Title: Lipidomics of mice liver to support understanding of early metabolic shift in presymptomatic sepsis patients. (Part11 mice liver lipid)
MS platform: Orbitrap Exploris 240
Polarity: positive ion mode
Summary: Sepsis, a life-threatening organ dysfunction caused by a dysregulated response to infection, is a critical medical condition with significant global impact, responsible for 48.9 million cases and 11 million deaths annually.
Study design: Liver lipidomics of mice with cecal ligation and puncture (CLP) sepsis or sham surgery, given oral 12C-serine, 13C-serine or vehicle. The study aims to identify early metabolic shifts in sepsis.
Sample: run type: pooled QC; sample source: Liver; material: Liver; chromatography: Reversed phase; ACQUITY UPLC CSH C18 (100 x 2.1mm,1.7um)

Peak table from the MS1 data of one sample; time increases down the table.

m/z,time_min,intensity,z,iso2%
1370.363,13.93,1.0e6,-,-
203.086,13.94,5.2e6,-,-
1367.258,13.94,3.3e6,1,77
1141.211,13.94,3.0e6,-,-
1366.259,13.94,2.0e6,-,-
1235.358,13.94,1.6e6,1,-
1164.283,13.95,2.8e6,-,-
1140.209,13.95,2.2e6,-,-
1162.283,13.95,2.0e6,1,-
445.120,13.95,1.4e6,-,-
1166.284,13.95,1.3e6,-,-
1281.313,13.95,1.1e6,-,-
823.666,13.95,1.1e6,-,-
1445.257,13.96,4.5e6,1,46
308.026,13.96,1.6e6,-,-
1001.287,13.96,1.4e6,-,-
1371.364,13.96,1.4e6,1,-
429.089,13.96,1.3e6,-,-
681.484,13.96,1.1e6,-,-
1082.379,13.97,5.0e6,1,71
1041.482,13.97,3.6e6,-,-
963.251,13.97,3.4e6,1,64
1041.191,13.97,3.4e6,1,-
936.306,13.97,3.1e6,1,80
1286.271,13.97,2.6e6,1,-
998.289,13.97,2.5e6,1,-
982.295,13.97,2.4e6,1,87
1265.207,13.97,2.0e6,-,-
1279.228,13.97,2.0e6,-,-
1298.239,13.97,1.9e6,-,-
1081.363,13.97,1.4e6,-,-
1281.225,13.97,1.4e6,-,-
1340.336,13.97,9.6e5,-,-
260.088,13.97,7.6e5,-,-
1442.256,13.98,4.1e6,1,-
1322.324,13.98,2.9e6,1,-
1072.306,13.98,2.1e6,1,-
1308.296,13.98,1.0e6,1,92
1085.303,13.98,8.4e5,-,-
868.330,13.98,4.7e5,-,-
1252.219,13.99,1.4e6,1,-
664.588,13.99,1.3e6,-,-
1211.277,13.99,1.1e6,-,-
1414.221,13.99,9.6e5,1,96
1250.225,13.99,9.3e5,-,-
669.543,13.99,8.0e5,-,-
1312.300,13.99,6.3e5,-,-
1289.185,13.99,5.6e5,-,-
1194.232,13.99,4.9e5,-,-
708.512,14.01,2.0e6,1,-
1285.273,14.01,2.0e6,-,-
966.315,14.01,1.2e6,-,-
1283.308,14.01,8.1e5,-,-
438.379,14.01,5.4e5,-,-
526.432,14.01,5.4e5,-,-
278.893,14.01,5.1e5,-,-
512.416,14.01,4.2e5,-,-
1202.225,14.02,1.7e6,1,-
967.316,14.02,1.4e6,1,49
1280.312,14.02,6.8e5,-,-
1160.364,14.02,6.0e5,-,-
877.269,14.02,5.2e5,-,-
1447.159,14.02,5.1e5,-,-
684.204,14.02,5.0e5,-,-
1248.288,14.02,5.0e5,-,-
1218.256,14.03,5.2e6,-,-
1134.348,14.03,3.7e6,1,24
1081.237,14.03,3.5e6,1,41
1102.318,14.03,3.3e6,1,94
1207.302,14.03,3.0e6,-,-
1080.239,14.03,3.0e6,-,-
1095.217,14.03,2.7e6,1,95
1117.337,14.03,2.7e6,1,61
1079.237,14.03,2.6e6,-,-
1197.139,14.03,1.6e6,1,-
1161.183,14.03,1.6e6,1,58
1373.360,14.03,1.3e6,1,-
1039.251,14.03,9.6e5,1,-
949.200,14.03,9.3e5,1,-
1212.287,14.03,9.2e5,-,-
1177.036,14.03,8.5e5,-,-
622.613,14.03,7.5e5,-,-
1177.072,14.03,6.2e5,-,-
1347.242,14.03,4.0e5,-,-
1208.300,14.04,4.0e6,-,-
1159.185,14.04,1.3e6,1,-
1449.159,14.04,3.9e5,-,-
1217.235,14.04,3.9e5,-,-
698.255,14.04,3.8e5,-,-
716.522,14.04,3.8e5,-,-
813.686,14.04,3.7e5,-,-
664.457,14.05,1.6e6,1,-
593.598,14.05,7.1e5,1,-
666.687,14.05,6.9e5,1,-
1190.379,14.05,5.6e5,-,-
1482.240,14.05,4.5e5,-,-
1402.246,14.05,4.0e5,-,-
1344.244,14.05,3.6e5,-,-
967.226,14.06,2.7e6,-,-
968.225,14.06,2.6e6,1,34
966.225,14.06,2.6e6,-,-
1228.298,14.06,1.2e6,-,-
1123.197,14.06,6.6e5,-,-
1023.288,14.06,5.1e5,1,-
1022.291,14.06,4.9e5,-,-
686.440,14.07,6.0e5,-,-
1133.275,14.07,5.3e5,-,-
964.253,14.07,4.2e5,-,-
269.226,14.08,9.5e5,-,-
361.366,14.08,4.0e5,-,-
1141.212,14.09,1.8e6,-,-
1140.213,14.09,1.3e6,-,-
1421.273,14.09,5.4e5,1,-
750.558,14.09,5.4e5,1,-
1334.213,14.09,4.8e5,-,-
610.184,14.09,4.0e5,-,-
1158.289,14.10,3.7e6,1,-
634.614,14.10,3.6e6,1,12
656.595,14.10,2.3e6,1,-
1250.227,14.10,1.5e6,1,-
1137.171,14.10,1.5e6,1,98
1143.266,14.10,1.2e6,-,-
1155.182,14.10,9.0e5,1,99
1100.217,14.10,9.0e5,1,78
616.603,14.10,8.3e5,-,-
707.703,14.10,8.3e5,1,-
1299.345,14.10,6.9e5,1,-
1118.364,14.10,6.5e5,-,-
648.629,14.10,4.8e5,-,-
1474.341,14.10,3.8e5,-,-
1192.314,14.11,3.5e6,1,45
1190.309,14.11,2.9e6,1,-
1263.356,14.11,2.4e6,1,72
1138.252,14.11,2.3e6,-,-
1262.357,14.11,1.7e6,-,-
982.254,14.11,6.4e5,-,-
1249.343,14.11,6.3e5,-,-
984.246,14.11,5.7e5,-,-
590.587,14.11,4.6e5,-,-
1306.293,14.11,4.6e5,-,-
452.394,14.11,4.2e5,-,-
1373.267,14.11,4.0e5,1,-
1432.331,14.11,3.9e5,-,-
1463.211,14.11,3.8e5,1,-
468.389,14.11,3.6e5,-,-
1024.340,14.13,1.6e6,1,92
1354.252,14.13,1.4e6,1,-
1052.371,14.13,1.3e6,1,71
608.598,14.13,1.3e6,1,-
1333.227,14.13,1.2e6,-,-
630.580,14.13,9.7e5,1,-
1358.251,14.13,9.3e5,-,-
1420.276,14.13,8.3e5,-,-
1229.220,14.13,7.5e5,-,-
1038.354,14.13,7.4e5,1,-
1213.266,14.13,4.7e5,-,-
1347.153,14.13,4.5e5,1,-
1227.220,14.13,4.5e5,1,-
1018.240,14.13,4.3e5,-,-
1009.165,14.13,3.6e5,1,-
1480.242,14.14,1.0e6,1,-
1162.185,14.14,7.3e5,-,-
1416.290,14.14,7.2e5,-,-
1349.156,14.14,6.9e5,1,61
820.664,14.14,5.2e5,-,-
798.682,14.14,4.7e5,1,-
1183.418,14.15,2.1e6,1,63
1182.415,14.15,1.5e6,-,-
770.259,14.15,1.4e6,1,57
1160.185,14.15,9.9e5,-,-
1233.373,14.15,9.8e5,1,68
1295.290,14.15,9.6e5,-,-
548.504,14.15,8.2e5,-,-
1311.298,14.15,7.0e5,-,-
1071.131,14.15,5.6e5,1,-
1070.136,14.15,4.3e5,-,-
1462.211,14.15,4.0e5,-,-
371.240,14.15,3.8e5,-,-
1224.308,14.16,4.5e6,-,-
1202.226,14.16,2.3e6,1,-
984.298,14.16,1.3e6,-,-
685.436,14.16,1.2e6,-,-
1309.301,14.16,9.0e5,-,-
701.409,14.16,7.0e5,-,-
1255.333,14.16,6.1e5,-,-
1353.245,14.16,3.8e5,-,-
1288.187,14.16,3.6e5,-,-
888.303,14.17,2.6e6,1,66
994.251,14.17,1.1e6,-,-
1446.378,14.17,1.1e6,1,-
764.573,14.17,9.7e5,-,-
1273.257,14.17,9.3e5,-,-
1252.331,14.17,8.0e5,1,-
1280.368,14.18,3.1e6,1,-
1284.363,14.18,1.7e6,-,-
288.922,14.18,1.2e6,-,-
758.258,14.19,2.1e6,1,58
429.089,14.19,1.5e6,-,-
1264.332,14.19,1.4e6,-,-
634.613,14.19,1.3e6,-,-
